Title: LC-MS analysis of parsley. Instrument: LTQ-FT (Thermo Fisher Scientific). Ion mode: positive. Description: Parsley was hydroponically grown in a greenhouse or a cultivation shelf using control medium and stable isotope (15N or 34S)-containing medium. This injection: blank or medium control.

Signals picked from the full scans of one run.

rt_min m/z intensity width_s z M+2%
101.90 714.5163 8.4e3 25 - -
101.90 852.2494 8.3e3 35 - -
101.90 480.8135 8.3e3 23 - -
101.90 600.5205 7.6e3 54 - -
101.90 488.3951 5.9e3 21 - -
101.94 438.2700 1.1e4 167 - -
101.94 700.5373 1.0e4 48 - -
101.94 584.5257 9.5e3 80 - -
101.94 526.2865 9.2e3 116 - -
101.94 672.3823 8.6e3 25 - -
101.94 390.2489 8.4e3 59 - -
101.94 642.4580 7.5e3 17 - -
101.94 584.4530 7.3e3 81 - -
101.94 939.8716 6.6e3 10 - -
101.94 496.3116 6.4e3 19 - -
101.97 718.4239 1.1e4 143 - -
101.97 390.2126 9.1e3 65 - -
101.97 655.5689 7.3e3 17 - -
101.97 520.9656 7.2e3 27 - -
101.97 546.4010 6.8e3 36 - -
101.97 518.2966 6.7e3 15 - -
101.97 684.5780 6.6e3 34 - -
101.97 638.3398 5.6e3 17 - -
102.01 590.3541 8.1e3 13 - -
102.01 520.2760 6.1e3 25 - -
102.01 498.2913 6.0e3 17 - -
102.04 671.9642 1.1e4 208 - -
102.04 616.4793 1.0e4 91 - -
102.04 750.9888 9.3e3 148 - -
102.04 548.3073 8.9e3 62 - -
102.04 534.2916 8.5e3 95 - -
102.04 448.5402 7.7e3 15 - -
102.04 492.3172 7.2e3 88 - -
102.04 742.6209 6.4e3 25 - -
102.04 502.4110 6.2e3 54 - -
102.08 610.5674 1.1e4 285 - -
102.08 628.4796 1.0e4 181 - -
102.08 278.2478 9.8e3 104 - -
102.08 644.4739 9.6e3 136 - -
102.08 714.5521 8.5e3 36 - -
102.08 1118.8727 8.4e3 75 - -
102.08 700.5724 7.7e3 48 - -
102.08 643.5691 7.5e3 52 - -
102.08 653.5369 6.8e3 11 - -
102.08 546.3279 6.8e3 13 - -
102.08 443.2247 6.7e3 17 - -
102.08 588.3752 6.6e3 15 - -
102.08 483.2571 6.4e3 34 - -
102.08 501.2693 5.9e3 17 - -
102.08 524.2701 5.7e3 13 - -
102.11 624.3599 1.0e4 52 - -
102.11 542.3176 1.0e4 50 - -
102.11 600.4478 1.0e4 138 - -
102.11 620.3649 9.7e3 134 - -
102.11 424.2543 9.0e3 33 - -
102.11 672.5783 8.8e3 58 - -
102.11 474.3062 6.8e3 35 - -
102.11 396.2230 6.7e3 43 - -
102.11 418.2441 6.5e3 23 - -
102.11 473.2359 6.4e3 13 - -
102.11 397.1835 6.3e3 17 - -
102.11 546.2915 6.2e3 21 - -
102.11 620.3286 5.7e3 31 - -
102.15 470.3840 1.0e4 23 - -
102.15 618.4220 7.8e3 25 - -
102.15 640.5866 7.6e3 17 - -
102.15 675.4423 6.4e3 13 - -
102.15 660.4690 6.4e3 36 - -
102.15 609.5341 6.4e3 13 - -
102.15 460.2545 6.1e3 17 - -
102.15 608.3286 5.8e3 42 - -
102.18 638.3755 8.6e3 138 - -
102.18 486.2915 7.7e3 21 - -
102.18 714.5893 7.5e3 38 - -
102.18 688.5727 7.1e3 21 - -
102.22 536.3072 1.0e4 137 - -
102.22 644.5103 9.8e3 48 - -
102.22 425.2148 9.6e3 140 - -
102.22 672.5418 8.3e3 10 - -
102.22 441.2097 8.0e3 41 - -
102.22 640.3541 7.9e3 17 - -
102.22 658.5630 6.8e3 18 - -
102.22 728.6047 6.8e3 17 - -
102.22 440.2492 6.7e3 48 - -
102.22 688.4639 6.5e3 13 - -
102.22 558.4723 6.4e3 13 - -
102.25 610.5049 1.0e4 66 - -
102.25 517.2218 9.4e3 175 - -
102.25 582.3487 8.8e3 33 - -
102.25 582.3119 8.5e3 27 - -
102.25 742.5839 8.2e3 20 - -
102.25 559.4524 8.0e3 8 - -
102.25 656.4740 7.8e3 13 - -
102.25 334.8640 7.6e3 21 - -
102.25 698.5942 7.0e3 31 - -
102.25 446.2388 6.2e3 17 - -
102.25 388.2332 5.7e3 15 - -
102.25 378.2489 5.2e3 17 - -
102.29 519.5874 1.1e4 260 - -
102.29 840.1447 1.1e4 283 - -
102.29 844.0874 9.7e3 213 - -
102.29 538.2866 8.1e3 52 - -
102.29 614.4272 7.7e3 35 - -
102.29 590.3901 7.6e3 22 - -
102.29 582.5098 7.2e3 29 - -
102.29 404.2281 7.2e3 42 - -
102.29 500.3951 5.9e3 27 - -
102.32 517.9664 1.1e4 273 3 -
102.32 483.7217 9.3e3 64 - -
102.32 358.2954 8.6e3 25 - -
102.32 432.2595 8.5e3 15 - -
102.32 448.2605 8.1e3 154 - -
102.32 394.6394 8.0e3 20 - -
102.32 578.3543 7.9e3 39 - -
102.32 636.3600 7.5e3 116 - -
102.32 654.5653 7.0e3 12 - -
102.36 381.0436 1.1e4 127 - -
102.36 852.2497 1.0e4 33 - -
102.36 1129.4094 1.0e4 78 - -
102.36 668.5837 9.3e3 41 - -
102.36 588.4474 9.3e3 57 - -
102.36 479.8517 9.1e3 47 - -
102.36 670.5266 8.6e3 104 - -
102.36 515.8632 7.8e3 30 - -
102.36 516.2335 7.2e3 20 - -
102.36 712.5735 7.0e3 33 - -
102.36 559.8872 6.6e3 31 - -
102.36 529.2620 6.5e3 28 - -
102.36 450.2236 5.7e3 8 - -
102.39 556.4578 1.1e4 118 - -
102.39 452.2857 1.0e4 35 - -
102.39 520.9668 9.2e3 136 2 -
102.39 398.2387 9.1e3 47 - -
102.39 793.4442 8.5e3 111 - -
102.39 476.2492 7.8e3 18 - -
102.39 660.3808 7.4e3 43 - -
102.39 500.4310 7.4e3 20 - -
102.39 562.5125 6.7e3 20 - -
102.39 698.5587 6.4e3 16 - -
102.39 596.5241 6.0e3 31 - -
102.42 614.4633 9.8e3 208 - -
102.42 564.7203 9.7e3 209 - -
102.42 614.4997 9.6e3 144 - -
102.42 424.9972 8.9e3 56 - -
102.42 488.3952 7.8e3 20 - -
102.42 630.4582 7.7e3 39 - -
102.42 424.3064 7.0e3 20 - -
102.42 682.5981 6.9e3 18 - -
102.42 516.4252 6.7e3 8 - -
102.42 777.2343 6.5e3 22 - -
102.42 620.3505 5.7e3 20 - -
102.42 656.5829 5.6e3 20 - -
102.42 696.5786 4.8e3 18 - -
102.45 674.5939 1.1e4 62 - -
102.45 626.4997 7.6e3 76 - -
102.45 532.3123 7.5e3 22 - -
102.45 680.3866 6.8e3 27 - -
102.45 632.4376 5.3e3 14 - -
102.49 686.5573 9.8e3 148 - -
102.49 851.2521 8.8e3 87 - -
102.49 552.3018 8.1e3 26 - -
102.49 434.2387 8.0e3 136 - -
102.49 712.6104 7.1e3 25 - -
102.49 546.3122 6.4e3 18 - -
102.49 564.1286 5.5e3 16 - -
102.49 374.2171 5.3e3 14 - -
102.52 453.4052 1.1e4 14 - -
102.52 504.3172 1.1e4 107 - -
102.52 480.7065 9.7e3 18 - -
102.52 607.4189 7.8e3 61 - -
102.52 510.4908 7.2e3 20 - -
102.52 412.2544 6.7e3 14 - -
102.52 590.3545 6.7e3 41 - -
102.52 604.3328 6.5e3 18 - -
102.52 562.3609 5.2e3 16 - -
102.52 618.3848 5.1e3 31 - -
102.56 630.4947 1.1e4 120 - -
102.56 481.2419 1.0e4 22 - -
102.56 443.2250 8.3e3 30 - -
102.56 606.3493 7.6e3 39 - -
102.56 702.5166 7.3e3 24 - -
102.56 670.7131 7.1e3 14 - -
102.56 572.4894 6.7e3 58 - -
102.59 628.5156 1.0e4 64 - -
102.59 866.4609 9.7e3 20 - -
102.59 658.4899 9.0e3 18 - -
102.59 513.2675 8.8e3 10 - -
102.59 592.3332 8.2e3 86 - -
102.59 714.5531 7.2e3 28 - -
102.59 378.2125 7.1e3 86 - -
102.59 394.6483 6.9e3 14 - -
102.59 450.7872 6.7e3 22 - -
102.63 518.5887 8.8e3 160 - -
102.63 548.3439 8.0e3 30 - -
102.63 745.5426 7.3e3 31 - -
102.66 455.2255 1.0e4 86 - -
102.66 436.3062 9.8e3 47 - -
102.66 957.1272 9.6e3 131 - -
102.66 672.5411 6.4e3 18 - -
102.69 278.2479 1.1e4 47 - -
